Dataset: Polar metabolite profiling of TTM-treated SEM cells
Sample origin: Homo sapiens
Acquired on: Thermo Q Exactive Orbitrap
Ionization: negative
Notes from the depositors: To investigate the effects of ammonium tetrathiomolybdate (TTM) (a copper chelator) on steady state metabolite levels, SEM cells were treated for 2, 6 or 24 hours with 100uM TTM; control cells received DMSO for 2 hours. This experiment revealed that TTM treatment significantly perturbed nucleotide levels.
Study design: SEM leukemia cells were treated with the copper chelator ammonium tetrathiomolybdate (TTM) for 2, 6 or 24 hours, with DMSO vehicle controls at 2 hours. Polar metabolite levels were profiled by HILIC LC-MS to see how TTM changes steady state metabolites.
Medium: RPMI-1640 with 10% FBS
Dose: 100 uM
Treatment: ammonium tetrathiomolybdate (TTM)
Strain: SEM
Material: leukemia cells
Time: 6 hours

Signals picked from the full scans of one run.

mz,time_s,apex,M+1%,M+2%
237.124,1071,7.7e5,-,-
188.020,1071,3.5e5,-,-
239.140,1071,3.3e5,15,-
155.947,1071,2.3e5,-,-
105.019,1077,1.8e6,-,-
365.994,1078,3.5e5,-,-
281.150,1079,3.0e5,-,-
364.990,1082,2.7e6,-,-
105.019,1082,1.9e6,-,-
279.052,1082,7.2e5,-,-
210.972,1082,7.1e5,-,-
288.949,1082,6.8e5,-,-
257.981,1082,4.8e5,-,-
217.035,1082,3.9e5,-,-
249.042,1082,3.0e5,-,-
309.063,1082,2.8e5,-,-
270.938,1082,2.3e5,-,-
293.051,1082,2.2e5,-,-
278.056,1082,2.0e5,-,-
88.988,1084,9.2e5,-,-
106.041,1084,3.6e5,-,-
396.970,1084,2.0e5,-,-
94.993,1085,3.0e5,-,-
204.913,1085,2.2e5,-,-
244.905,1088,3.1e5,-,-
366.986,1088,2.2e5,-,-
310.877,1090,2.5e5,-,-
350.870,1090,2.3e5,-,-
169.098,1090,2.1e5,-,-
146.966,1091,5.4e5,-,-
166.957,1094,1.1e6,-,-
416.841,1094,2.2e5,-,-
123.902,1101,3.6e5,-,-
228.943,1105,5.2e5,-,-
82.974,1105,4.3e5,-,-
106.041,1106,4.9e5,-,-
109.040,1106,4.0e5,-,-
98.024,1106,2.4e5,-,-
228.941,1108,6.9e5,-,-
305.919,1108,3.6e5,-,-
100.989,1108,2.7e5,-,-
522.862,1109,4.6e5,-,-
286.924,1109,4.2e5,-,-
165.973,1109,3.0e5,-,-
297.914,1109,2.4e5,-,-
213.971,1109,1.9e5,-,-
269.927,1110,1.1e6,-,-
526.827,1110,9.0e5,-,-
101.989,1110,6.3e5,-,-
295.405,1110,5.5e5,-,-
188.930,1110,4.4e5,-,-
895.368,1110,3.5e5,-,-
590.813,1110,3.0e5,-,-
162.948,1110,2.4e5,-,-
180.926,1110,2.4e5,-,-
416.841,1110,2.3e5,-,-
186.972,1110,2.1e5,-,-
124.001,1111,1.6e6,-,-
719.263,1111,5.6e5,95,-
100.001,1111,4.2e5,-,-
91.030,1111,1.9e5,-,-
771.745,1112,2.0e6,17,-
507.834,1112,1.3e6,54,-
442.864,1112,1.1e6,-,-
270.928,1112,9.8e5,-,-
246.942,1112,9.0e5,-,-
294.896,1112,8.1e5,-,-
134.973,1112,7.5e5,-,-
230.947,1112,7.1e5,-,-
873.380,1112,6.0e5,-,-
168.973,1112,5.7e5,-,-
950.688,1112,5.2e5,-,-
686.278,1112,4.9e5,-,-
185.971,1112,3.4e5,-,-
845.226,1112,3.3e5,-,-
732.092,1112,2.7e5,-,-
257.922,1112,2.4e5,-,-
363.885,1112,2.0e5,-,-
146.987,1112,2.0e5,-,-
620.812,1112,1.9e5,-,-
314.899,1113,2.4e6,-,-
738.758,1113,2.1e6,18,-
791.741,1113,1.9e6,-,-
401.369,1113,1.8e6,-,-
402.883,1113,1.8e6,-,-
579.810,1113,1.7e6,19,-
844.725,1113,1.5e6,-,-
228.943,1113,9.5e5,-,-
802.742,1113,7.1e5,-,-
243.978,1113,5.5e5,-,-
838.059,1113,5.3e5,-,-
574.819,1113,4.7e5,-,-
633.294,1113,4.7e5,88,-
860.049,1113,4.4e5,-,-
754.085,1113,4.1e5,-,-
739.259,1113,3.9e5,95,-
408.883,1113,3.8e5,-,-
508.848,1113,3.7e5,-,-
191.950,1113,3.7e5,-,-
481.886,1113,3.4e5,-,-
